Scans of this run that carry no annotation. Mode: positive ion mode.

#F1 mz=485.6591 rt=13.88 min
178.178:9 217.063:11 228.199:15 230.164:15 244.991:9 256.267:36 271.117:62 311.204:10 313.141:31 315.093:10 331.246:13 344.224:16 359.114:15 360.034:10 371.157:11 405.200:9 408.880:9 413.679:14 437.238:10 439.343:14 443.260:30 450.380:16 457.305:100 461.992:13 466.280:39 467.275:20 468.391:9 469.269:18

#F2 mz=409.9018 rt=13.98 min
133.130:9 147.106:5 189.055:16 229.111:6 257.188:7 267.178:6 269.085:6 283.223:16 284.215:6 285.143:100 286.144:16 297.069:5 311.163:5 321.188:8 325.196:5 339.144:21 340.234:5 391.228:10

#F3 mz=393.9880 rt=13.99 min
155.042:10 173.087:20 199.127:9 211.059:10 213.136:10 227.104:13 229.110:11 251.173:11 253.109:13 254.178:8 265.096:9 266.142:9 267.124:45 268.139:100 269.114:30 270.093:10 283.167:9 291.113:8 293.190:18 305.171:9 307.278:10 309.223:12 311.182:12 323.146:8 335.175:11 375.232:14 375.410:14 377.232:28

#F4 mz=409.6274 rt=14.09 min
133.113:5 173.074:7 189.058:14 213.123:4 215.135:5 217.167:8 229.078:8 231.178:6 241.169:5 243.099:5 257.176:6 267.129:17 269.079:8 283.145:29 284.158:20 285.143:100 286.162:13 297.233:4 307.093:6 311.220:6 321.186:8 325.207:9 339.171:28 340.177:5 353.223:5 363.188:5 391.186:18 392.264:7

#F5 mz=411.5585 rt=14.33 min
267.134:10 268.152:7 269.127:21 283.179:5 309.173:6 335.187:11 336.318:6 375.254:8 393.270:100 394.253:29 395.357:5

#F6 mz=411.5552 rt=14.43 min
173.022:5 259.132:5 267.151:7 268.158:13 269.116:13 270.182:5 287.098:4 309.151:4 335.266:4 375.278:4 393.266:100 394.272:25

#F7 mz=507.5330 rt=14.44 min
233.079:22 251.086:100 252.030:13 488.431:5 488.967:14 489.261:25

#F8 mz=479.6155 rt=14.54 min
197.088:100 198.113:9 205.197:12 206.976:16 224.053:8 242.284:16 265.191:9 283.118:15 311.163:13 312.116:9 334.334:13 337.154:14 353.178:7 355.084:9 381.303:9 402.428:10 418.884:12 419.282:16 421.189:9 423.210:10 425.178:8 433.064:11 434.086:10 437.998:7 460.198:13 461.361:28 462.200:8 463.286:16

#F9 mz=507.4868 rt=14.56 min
233.069:15 234.042:5 251.093:100 252.131:15 381.160:8 488.297:7 488.820:7 489.259:46 490.355:10 491.394:8

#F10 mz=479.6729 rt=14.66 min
162.048:8 165.155:14 197.030:100 198.002:19 239.172:17 251.066:30 283.145:14 311.024:9 312.085:9 339.011:7 355.186:11 391.169:9 393.426:11 397.299:17 398.022:8 415.237:11 416.185:9 421.252:25 436.351:8 437.264:18 443.171:9 444.089:9 445.166:8 459.773:10 460.171:8 461.245:44 462.287:36 463.233:14

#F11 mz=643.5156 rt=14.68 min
235.075:22 269.107:14 335.153:16 353.959:13 363.177:23 375.227:19 391.191:22 393.149:14 409.258:18 419.293:16 475.263:16 531.383:15 545.497:34 557.237:20 563.428:19 583.361:17 598.339:13 599.252:54 611.425:21 623.294:59 624.359:100 625.384:65 626.393:55 627.341:19 639.311:33 640.412:23 641.198:14 641.451:14

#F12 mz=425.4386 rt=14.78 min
143.102:16 173.090:18 174.995:13 193.053:20 213.133:15 215.068:27 227.137:14 230.194:14 244.240:12 249.015:14 259.185:14 269.246:19 271.192:22 281.087:14 283.162:28 297.140:20 301.255:15 357.113:18 366.120:16 367.227:15 379.318:16 381.295:15 405.281:22 406.304:27 407.031:22 407.379:78 408.267:51 423.133:100

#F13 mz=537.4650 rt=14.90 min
197.136:18 213.066:10 233.089:18 234.006:4 251.113:62 252.107:12 253.073:6 255.097:100 256.129:13 281.095:6 371.115:6 517.346:10 518.356:9

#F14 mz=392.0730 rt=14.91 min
149.061:5 171.017:6 173.045:45 174.061:4 213.078:8 223.014:9 225.092:6 237.156:9 238.165:4 247.200:5 251.090:9 265.101:100 266.132:71 267.126:47 268.139:8 279.151:5 303.139:4 307.147:10 308.126:4 321.164:17 335.227:5 373.317:5

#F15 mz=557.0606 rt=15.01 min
273.049:69 274.142:11 555.233:100

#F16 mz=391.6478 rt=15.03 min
119.100:7 133.053:4 148.990:15 166.950:7 173.032:39 181.045:5 199.081:6 208.022:5 209.075:5 211.089:10 213.026:12 223.067:5 225.144:6 229.064:5 237.080:6 239.126:7 247.127:7 263.991:5 265.102:100 266.086:71 267.104:49 268.120:6 279.049:18 303.208:8 307.134:15 321.151:11 372.205:5 373.233:13

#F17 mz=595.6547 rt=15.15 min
255.123:37 256.146:5 271.102:14 313.175:100 314.171:17

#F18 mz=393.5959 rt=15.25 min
173.105:8 199.102:9 211.151:6 225.129:4 251.144:8 267.167:21 268.171:100 269.166:38 270.120:4 283.275:4 309.243:5 335.210:14

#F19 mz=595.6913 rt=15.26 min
213.098:6 255.115:16 271.151:15 313.149:100 314.154:12 315.081:4 511.217:4 577.201:8

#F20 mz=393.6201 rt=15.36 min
199.120:9 211.155:4 227.113:4 251.147:10 267.141:22 268.133:100 269.146:36 270.159:6 309.180:5 335.255:17 375.290:6

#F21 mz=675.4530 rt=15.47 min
263.099:21 319.150:17 323.152:12 335.184:100 336.220:36 337.278:12 338.252:11 391.249:70 392.261:28 419.096:68 420.052:13 421.153:10 491.383:13 533.264:21 534.382:14 535.313:9 537.332:10 541.292:88 542.434:20 587.208:25 588.262:13 588.428:9 613.434:13 641.110:47 655.447:14 656.432:14 657.512:62 658.469:11

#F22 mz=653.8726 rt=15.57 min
271.109:6 313.213:34 314.187:4 317.207:100 318.206:18 319.284:5 329.174:23 371.217:89 372.184:12 373.189:60 374.211:8 375.223:7 486.349:6 607.306:7

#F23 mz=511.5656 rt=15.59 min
215.019:16 256.174:26 283.193:70 327.098:27 343.099:100 344.096:27 352.053:15 361.145:16 371.138:40 379.107:17 387.277:18 397.157:19 403.741:18 407.297:23 423.146:26 425.162:15 432.366:18 439.258:28 465.061:25 465.369:35 466.390:46 467.185:62 491.349:21 493.124:23 493.458:25 494.218:16 494.990:17 495.212:34

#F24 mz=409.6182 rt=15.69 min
121.144:44 145.101:49 149.113:42 159.116:44 161.070:43 163.117:41 173.060:41 175.095:50 189.148:61 191.141:66 203.105:62 215.121:59 217.189:50 229.179:99 231.191:64 243.172:48 257.196:45 259.178:78 271.166:89 283.218:57 285.203:100 297.202:44 299.195:84 325.229:63 327.268:58 339.215:46 353.239:82 367.299:72

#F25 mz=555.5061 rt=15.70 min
222.011:47 273.021:45 281.185:23 311.266:25 313.167:83 327.070:22 371.137:61 385.198:27 386.121:38 423.232:27 429.295:23 444.335:24 449.176:29 453.095:34 459.227:31 467.174:54 483.239:35 509.244:27 511.191:100 512.264:56 513.212:39 526.345:32 535.427:32 536.501:67 537.273:39 538.278:32 551.353:58 553.347:38

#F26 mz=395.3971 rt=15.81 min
173.069:4 177.117:9 187.077:5 215.107:9 229.088:6 243.120:5 251.135:11 253.151:5 255.139:4 268.131:5 269.145:100 270.154:17 271.201:16 307.224:6 311.163:14 325.180:9 337.294:11 377.306:17 378.353:7

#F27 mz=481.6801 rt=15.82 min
283.140:7 325.197:13 355.185:100 356.208:24

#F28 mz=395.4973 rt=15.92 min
149.187:6 173.067:5 177.100:9 189.139:5 191.154:4 215.129:10 227.099:4 229.091:7 243.130:9 251.172:9 253.133:9 255.137:6 267.168:4 268.181:9 269.153:100 270.167:18 271.156:15 283.195:4 293.157:8 297.188:5 299.244:5 307.214:8 311.218:15 313.194:5 325.200:9 335.255:5 337.180:8 377.314:28

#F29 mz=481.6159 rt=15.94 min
177.095:5 217.131:5 226.275:4 239.104:17 280.085:6 283.106:42 296.259:5 309.153:5 311.173:5 311.986:17 325.179:18 326.214:4 329.132:5 343.190:10 355.162:100 356.200:27 371.014:4 396.079:7 434.865:6 435.309:10 435.823:5 436.274:10 453.274:13 462.330:9 463.400:14 464.291:7 465.232:35 466.165:7

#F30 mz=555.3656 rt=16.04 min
255.027:4 371.146:5 461.378:17 511.283:14 519.392:100 520.415:20 537.141:5

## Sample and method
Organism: Fungi
Mass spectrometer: amaZon X
Preparation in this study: Crude extracts of fungal strains in pure culture analysed by UPLC-ESI-MS/MS on an amaZon X ion trap.
Run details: material: crude extract of pure fungal culture; method: UPLC-ESI-MS/MS, amaZon X; setting: root endosphere isolate
Title: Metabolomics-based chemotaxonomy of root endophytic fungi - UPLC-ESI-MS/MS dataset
